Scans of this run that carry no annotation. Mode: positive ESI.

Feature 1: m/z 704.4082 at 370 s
Mass:
184.072 203.017 349.216 361.195 365.139 366.133 521.349 522.342 523.346 643.314 645.325 646.320 646.353 704.401
Height:
9999 314 420 333 1265 383 2663 1396 559 552 2127 656 700 851

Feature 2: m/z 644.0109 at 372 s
Mass:
142.937 184.074 185.079 186.086 188.098 220.031 320.253 321.246 341.297 349.232 365.133 366.137 560.308 644.010
Height:
1566 9999 1180 827 1326 1221 1180 996 4314 1526 2651 1799 1518 4089

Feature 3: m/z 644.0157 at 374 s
Mass:
135.003 140.068 142.936 184.074 185.077 188.090 206.100 341.306 349.232 350.238 351.223 365.138 461.319 463.342
Height:
1069 708 814 9999 665 1132 665 3525 1288 1175 708 3235 785 793

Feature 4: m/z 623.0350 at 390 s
Mass:
165.092 184.073 331.948 393.971 413.979 415.970 455.988 457.982 475.996 477.986 540.003 541.010 558.021 623.034
Height:
4130 6996 1358 2457 1893 1670 1878 1384 2496 4215 9999 1483 3462 9720

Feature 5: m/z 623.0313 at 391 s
Mass:
165.091 184.072 331.952 393.971 413.979 415.971 455.985 457.979 475.994 477.990 540.005 540.998 558.020 623.032
Height:
3600 4972 1644 2021 1039 1593 1990 887 2320 3498 9999 985 2855 8705

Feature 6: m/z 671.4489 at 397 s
Mass:
146.986 184.073 347.217 348.155 348.218 349.225 351.256
Height:
340 1650 9999 554 2450 915 689

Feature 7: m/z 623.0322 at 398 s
Mass:
290.929 331.952 351.953 353.953 393.970 413.977 415.974 455.988 475.990 477.989 540.006 541.014 558.014 623.035
Height:
799 1228 796 745 2627 1967 1766 1903 2584 4052 9999 966 2593 9370

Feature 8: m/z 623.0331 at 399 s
Mass:
331.954 351.962 373.967 393.971 413.971 415.973 455.989 457.988 475.993 477.987 540.004 541.014 558.018 623.030
Height:
1505 1446 1002 3557 1613 1890 2695 1106 2765 4992 9999 1030 4480 9747

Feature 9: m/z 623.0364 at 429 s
Mass:
289.950 331.951 351.962 393.971 413.983 415.975 455.984 475.996 477.987 478.989 540.005 541.011 558.015 623.033
Height:
915 1674 1130 2473 1415 1825 2106 2447 5796 1003 9999 974 3909 8407

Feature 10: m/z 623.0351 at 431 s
Mass:
184.074 289.946 331.952 351.958 393.970 413.978 415.974 455.987 475.999 477.988 540.003 540.996 558.015 623.033
Height:
1066 1375 1317 980 3270 1698 1787 2552 2162 4198 9999 960 3038 9501

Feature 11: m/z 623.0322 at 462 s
Mass:
331.950 333.955 351.959 393.970 413.977 415.974 455.991 457.983 475.992 477.984 540.005 541.006 558.016 623.031
Height:
1533 767 772 2877 933 1288 1896 1005 1788 3724 9999 1520 3350 7860

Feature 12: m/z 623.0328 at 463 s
Mass:
289.948 329.956 331.961 351.953 393.972 413.971 415.975 455.998 475.992 477.989 540.006 540.993 558.017 623.030
Height:
1273 1023 1736 1162 3133 1590 2143 2044 2542 4785 9999 1760 3781 8084

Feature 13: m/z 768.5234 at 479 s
Mass:
125.003 146.979 184.074 185.078 585.450 586.448 587.377 587.453 587.509 709.434 710.445 711.442 711.501 768.530
Height:
336 1074 9999 837 1994 967 316 536 380 1194 315 370 469 329

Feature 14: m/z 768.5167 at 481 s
Mass:
146.982 184.072 185.078 565.516 585.448 586.451 587.458 709.448 709.511 710.446 711.443 768.516
Height:
1849 9999 363 309 2885 1005 705 1992 723 901 435 593

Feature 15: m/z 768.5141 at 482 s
Mass:
146.981 184.073 563.535 585.451 586.453 587.458 709.447 710.444 768.505
Height:
2141 9999 354 2435 987 308 1344 784 483

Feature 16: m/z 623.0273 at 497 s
Mass:
289.942 331.951 373.955 393.968 395.968 413.969 415.971 455.988 475.997 477.989 540.004 541.008 558.016 623.032
Height:
1151 2183 862 1804 1268 1260 1488 2187 2824 4302 8687 935 4142 9999

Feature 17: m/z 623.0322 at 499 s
Mass:
226.951 287.945 331.959 351.958 393.966 413.973 415.974 455.973 457.975 475.987 477.988 540.005 558.017 623.024
Height:
744 798 1028 1199 2028 2204 1083 1453 943 2605 4067 9999 3236 6679

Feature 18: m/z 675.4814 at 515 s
Mass:
184.074 200.953 209.116 210.121 221.115 235.127 236.132 263.124 264.126 265.137 295.153 333.240 363.216 365.228
Height:
2494 2541 9999 1230 3022 8940 1452 3176 2756 1075 2790 1395 1681 1191

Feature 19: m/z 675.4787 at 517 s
Mass:
184.071 200.954 209.114 221.115 222.117 235.130 263.129 263.154 264.135 265.136 295.145 333.242 335.256 363.212
Height:
1908 2636 9999 4475 804 6586 944 1011 4628 1076 1205 1587 944 1944

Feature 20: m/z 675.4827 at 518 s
Mass:
184.074 195.098 200.951 209.114 221.115 235.132 236.140 264.132 265.137 293.133 295.159 333.236 334.236 363.216
Height:
2054 1300 1509 7172 5180 6948 1134 9999 2425 712 810 1739 718 1297

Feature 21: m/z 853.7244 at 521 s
Mass:
146.983 184.075 577.505 597.493 599.509 601.514 725.496 737.468 782.551 782.600 783.573 784.585 785.565 853.730
Height:
5781 2512 1391 1846 2182 1499 2273 1507 1664 1351 1589 2981 1648 9999

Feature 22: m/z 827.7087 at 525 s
Mass:
146.979 184.072 185.083 200.951 226.953 571.479 640.472 641.498 645.509 765.575 810.539 811.610 823.570 827.706
Height:
1560 9999 563 587 587 817 523 724 523 734 445 504 450 3086

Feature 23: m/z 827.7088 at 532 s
Mass:
146.980 184.024 184.072 200.959 216.925 226.945 362.921 430.896 549.484 551.488 571.481 572.492 574.499 827.701
Height:
2182 995 9999 670 1088 2954 850 637 796 637 743 650 610 4445

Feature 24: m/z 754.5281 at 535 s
Mass:
125.000 146.979 158.972 184.073 216.923 218.915 226.946 352.888 362.931 551.472 571.462 572.485 573.438 641.431
Height:
551 1186 739 9999 1149 414 1022 489 363 461 603 428 348 438

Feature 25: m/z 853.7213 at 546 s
Mass:
146.980 184.071 216.922 226.955 575.504 597.477 598.473 599.476 723.507 725.519 782.556 784.583 785.567 853.723
Height:
1505 854 1269 1374 1306 1783 1201 873 774 1152 805 2031 848 9999

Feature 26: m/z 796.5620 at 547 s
Mass:
146.982 158.965 184.072 185.078 200.949 216.922 226.943 613.459 613.495 614.475 726.463 736.549 737.471 738.404
Height:
5493 897 9999 1158 1107 1332 897 1708 2496 1433 724 724 2719 1100

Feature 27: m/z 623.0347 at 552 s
Mass:
158.963 204.980 216.920 226.951 331.955 393.969 413.987 455.986 476.003 477.986 540.004 541.009 558.023 623.033
Height:
1808 1882 4625 8502 2919 1546 2107 3791 1521 6533 9080 2494 4576 9999

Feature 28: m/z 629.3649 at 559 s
Mass:
158.936 164.915 167.117 200.957 216.921 218.917 226.942 261.068 288.961 338.051 626.463 627.530 629.364
Height:
546 373 379 487 389 465 487 384 406 476 395 562 9999

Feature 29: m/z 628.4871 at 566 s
Mass:
132.104 164.927 200.950 216.921 218.921 226.924 226.953 347.195 560.383 560.494 561.421 561.500 562.507 570.407
Height:
731 547 716 685 1571 608 2070 623 539 9999 547 4719 793 554

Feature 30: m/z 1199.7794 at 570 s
Mass:
216.911 226.957 564.237 675.352 808.582 808.626 811.608 1197.621 1197.749 1199.780
Height:
154 222 152 154 152 167 212 176 635 9999

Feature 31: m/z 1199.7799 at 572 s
Mass:
132.960 216.918 226.946 372.959 518.034 726.519 811.587 854.717 854.757 1197.722 1197.790 1199.780
Height:
226 211 273 197 202 267 220 249 232 622 240 9999

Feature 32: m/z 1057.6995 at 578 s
Mass:
158.935 158.965 218.918 226.952 227.961 270.991 312.037 430.933 558.982 727.555 752.547 784.571 853.705 853.752
Height:
509 4660 436 9999 1052 470 368 407 426 436 431 388 664 576

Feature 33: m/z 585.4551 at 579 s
Mass:
135.002 158.967 175.071 176.029 176.072 200.941 216.923 529.391 557.471 583.449 585.452
Height:
565 438 544 343 393 524 781 696 363 378 9999

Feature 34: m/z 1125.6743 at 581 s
Mass:
158.966 159.961 188.102 226.952 251.102 294.929 354.878 388.867 430.926 718.787 784.589 853.718 854.743 855.717
Height:
1312 334 351 9999 306 1146 306 346 355 314 330 391 632 363

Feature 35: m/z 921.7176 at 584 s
Mass:
146.982 162.045 226.956 294.945 572.469 573.480 575.508 597.483 724.504 784.586 853.724 854.660 854.730 855.731
Height:
1312 686 2103 820 738 1006 1103 1208 880 1029 9999 1424 7861 1581

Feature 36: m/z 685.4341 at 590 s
Mass:
685.432
Height:
9999

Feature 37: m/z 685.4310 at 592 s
Mass:
685.431
Height:
9999

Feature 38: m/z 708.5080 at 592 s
Mass:
200.949 226.946 439.197 440.200 495.261 496.262 551.324 552.259 552.321 607.212 607.379 608.388 663.455 664.438
Height:
1033 1084 2578 1106 8505 4914 9999 1142 3779 1040 7250 3025 5507 1948

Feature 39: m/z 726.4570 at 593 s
Mass:
685.431 686.434 687.437
Height:
9999 4419 1043

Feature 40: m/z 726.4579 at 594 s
Mass:
685.433 686.436 687.440
Height:
9999 4555 1056

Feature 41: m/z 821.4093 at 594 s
Mass:
157.080 162.100 184.070 226.951 685.313 685.433 686.430 687.445
Height:
363 363 305 444 1030 9999 5380 1711

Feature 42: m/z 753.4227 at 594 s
Mass:
146.981 216.923 226.947 495.277 547.483 551.287 551.334 552.336 569.462 685.282 685.436 686.355 686.439 687.439
Height:
1142 487 1128 385 424 435 438 466 568 596 9999 1160 5190 1346

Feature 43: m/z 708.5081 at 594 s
Mass:
184.074 439.194 440.192 495.195 495.262 496.244 551.323 552.335 607.298 607.391 608.387 609.393 663.450 664.474
Height:
1533 2763 1027 1969 7870 2081 9999 2236 1097 8178 2510 1048 4191 2145

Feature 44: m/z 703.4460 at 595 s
Mass:
158.965 167.142 184.053 184.075 185.075 186.067 218.936 226.951 227.953 298.002 299.124 354.918 362.925 569.352
Height:
3281 511 1307 6840 1008 483 568 9999 873 518 497 476 1179 781

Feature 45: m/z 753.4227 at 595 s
Mass:
146.980 184.071 216.922 226.956 495.264 569.455 663.451 685.281 685.436 686.430 687.425 687.461 693.448 694.460
Height:
1271 875 1235 831 541 857 448 629 9999 2839 1081 954 492 453

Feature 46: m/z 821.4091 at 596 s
Mass:
146.981 154.150 158.097 158.123 216.920 226.953 352.901 421.224 685.222 685.325 685.436 686.421 687.433 687.479
Height:
1099 492 606 535 649 1117 554 492 511 1227 9999 3457 974 1089

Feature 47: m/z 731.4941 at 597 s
Mass:
184.035 184.073 226.952 685.451 686.312 686.438 687.193 687.287 687.440 688.370 688.440 689.473
Height:
550 3088 804 521 724 7904 356 422 9999 428 2420 436

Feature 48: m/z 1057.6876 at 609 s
Mass:
158.963 226.860 226.949 227.957 228.951 430.905 500.882 516.936 784.563 785.602 853.733 854.689 854.751 855.705
Height:
7631 590 9999 1045 640 526 505 498 967 619 583 590 484 519

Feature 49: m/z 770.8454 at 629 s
Mass:
135.002 146.984 158.965 159.963 184.071 218.924 226.951 227.958 294.845 294.946 362.925 430.906 431.914 434.006
Height:
400 436 1931 360 948 423 9999 1130 369 539 1393 1384 325 360

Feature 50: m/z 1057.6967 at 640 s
Mass:
133.981 158.910 158.967 226.952 227.962 243.945 270.974 362.936 420.873 430.925 784.446 784.553 853.723 854.714
Height:
495 582 4970 9999 749 736 876 522 669 568 589 1023 508 615

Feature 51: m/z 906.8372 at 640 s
Mass:
158.964 216.917 218.923 226.952 227.937 270.970 294.937 313.046 352.897 362.927 430.920 498.899 566.910 724.006
Height:
930 504 607 9999 471 762 1460 471 471 4062 1938 795 471 465

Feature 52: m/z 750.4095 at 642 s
Mass:
146.983 184.072 200.950 216.922 226.953 270.974 569.419 616.543 709.386 710.311 710.390 711.355 711.386 712.384
Height:
1677 984 923 1293 2568 1761 854 823 9999 1330 4907 3315 3537 2162

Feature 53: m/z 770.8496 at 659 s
Mass:
135.004 158.966 226.949 227.950 294.940 362.926 430.916
Height:
385 1922 9999 394 1534 1493 717

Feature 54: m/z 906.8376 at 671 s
Mass:
158.965 162.051 226.899 226.950 294.944 296.002 297.978 336.844 362.855 362.928 363.918 430.915 498.899 566.887
Height:
1529 538 1163 9999 1352 367 391 352 548 4768 372 3991 1725 1015

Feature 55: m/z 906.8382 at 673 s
Mass:
158.962 226.885 226.953 227.951 294.938 362.848 362.929 363.930 430.917 498.810 498.909 566.894 634.863 841.742
Height:
961 604 9999 365 969 348 4023 495 4431 357 785 420 420 327

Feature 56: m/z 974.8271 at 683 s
Mass:
158.961 226.952 227.945 292.956 294.931 298.003 338.968 362.841 362.928 430.918 498.900 566.899 634.842 905.765
Height:
1128 9999 840 495 2186 512 529 454 3999 4216 1830 863 541 454

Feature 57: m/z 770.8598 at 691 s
Mass:
158.965 226.951 227.957 294.937 362.927 430.915
Height:
1251 9999 491 568 1133 638

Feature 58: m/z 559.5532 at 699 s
Mass:
134.999 156.920 158.952 200.954 216.920 217.082 226.950 286.988 291.092 559.549
Height:
1090 641 641 699 685 876 1163 677 537 9999

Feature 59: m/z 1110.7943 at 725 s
Mass:
158.967 226.952 294.934 362.925 430.912 431.892 498.841 498.897 566.825 566.887 634.879 702.880 770.835 810.595
Height:
2580 9999 1515 4790 4848 761 1817 4448 865 1899 1212 1471 857 953

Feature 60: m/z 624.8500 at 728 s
Mass:
158.938 158.964 200.950 216.921 218.913 226.949 352.889 477.987 539.980 540.022 541.008 558.011 622.022 623.034
Height:
517 1776 1905 2727 1179 2910 622 1472 876 1786 791 617 9999 2423

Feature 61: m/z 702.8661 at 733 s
Mass:
158.965 184.074 226.951 227.952 294.942 362.923 430.908
Height:
2001 2046 9999 399 395 796 403

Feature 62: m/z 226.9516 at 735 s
Mass:
132.089 135.981 162.995 163.998 164.963 164.989 172.991
Height:
515 667 9999 591 606 2903 1008

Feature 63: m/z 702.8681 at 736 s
Mass:
158.965 184.074 226.952 227.955 294.938 362.924 430.910
Height:
2326 1154 9999 329 418 1096 629

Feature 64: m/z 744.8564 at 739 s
Mass:
146.985 158.959 184.073 200.953 226.952 268.923 336.870 336.926 337.931 378.915 404.915 405.913 472.909 514.892
Height:
675 1081 3303 9999 5507 818 1308 7690 735 1009 3542 550 1266 538

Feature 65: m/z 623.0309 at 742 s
Mass:
331.947 393.968 395.964 413.976 415.971 455.991 457.980 476.002 477.986 478.967 540.007 541.012 558.010 623.029
Height:
2040 2664 1396 2125 2595 2388 1617 2194 4170 1448 9940 2369 3839 9999

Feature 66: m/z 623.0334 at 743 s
Mass:
289.937 331.949 351.962 393.963 413.977 415.959 455.982 475.997 477.994 540.006 540.986 558.021 559.019 623.030
Height:
1019 1599 915 2176 1539 1138 1680 2596 3243 9999 1040 3110 825 8713

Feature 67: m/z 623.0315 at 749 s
Mass:
289.941 331.957 351.958 353.955 393.969 413.976 415.971 455.983 475.992 477.989 540.007 541.009 558.015 623.031
Height:
644 1029 991 684 2068 1266 1391 2084 1836 3497 9999 1455 3094 9094

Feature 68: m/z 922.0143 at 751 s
Mass:
204.087 266.888 301.135 346.975 628.625 691.111 754.483 922.015
Height:
586 578 1680 555 666 555 594 9999

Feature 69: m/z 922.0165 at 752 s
Mass:
220.106 253.854 278.906 301.129 302.149 334.841 445.764 474.761 612.605 677.912 677.983 922.016
Height:
444 450 514 1091 691 475 425 482 425 431 666 9999

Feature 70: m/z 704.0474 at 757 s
Mass:
184.075 242.076 470.846 474.730 491.678 593.578 602.025 622.051 643.845 644.011 645.000 645.986 646.027
Height:
1027 366 410 399 442 382 426 879 513 9999 1136 492 530

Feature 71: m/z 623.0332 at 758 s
Mass:
289.941 331.956 351.958 393.970 413.977 415.972 455.988 457.987 475.996 477.990 540.005 541.012 558.017 623.032
Height:
1034 1191 813 2442 1671 1480 1895 694 2515 3753 9999 1324 3460 8964

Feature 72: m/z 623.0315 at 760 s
Mass:
289.942 331.954 351.959 393.969 413.977 415.971 455.990 475.993 477.987 478.987 540.004 541.010 558.014 623.033
Height:
792 1120 749 2287 1438 1524 1873 2203 3864 731 9796 1533 3251 9999

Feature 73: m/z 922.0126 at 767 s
Mass:
301.139 581.201 622.037 644.027 677.977 783.490 789.922 922.013
Height:
2438 247 469 243 264 247 296 9999

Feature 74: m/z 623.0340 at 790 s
Mass:
289.938 331.953 351.956 393.969 413.976 415.971 455.988 457.980 475.993 477.988 540.007 541.010 558.016 623.032
Height:
652 1624 813 2304 1337 1364 2236 621 2471 3843 9999 1632 3263 8906

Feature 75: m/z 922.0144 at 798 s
Mass:
565.983 630.828 677.973 790.006 791.014 922.008
Height:
185 189 411 507 185 9999

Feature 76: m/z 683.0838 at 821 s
Mass:
309.927 310.017 395.963 507.838 540.009 621.903 622.030 622.903 623.007 623.039 624.044
Height:
381 355 433 360 1194 1079 9999 360 1131 2059 464

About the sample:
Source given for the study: animalia
MS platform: maXis
Preparation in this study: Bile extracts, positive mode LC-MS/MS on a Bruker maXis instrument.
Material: bile
Method: positive mode LC-MS/MS, maXis
Title: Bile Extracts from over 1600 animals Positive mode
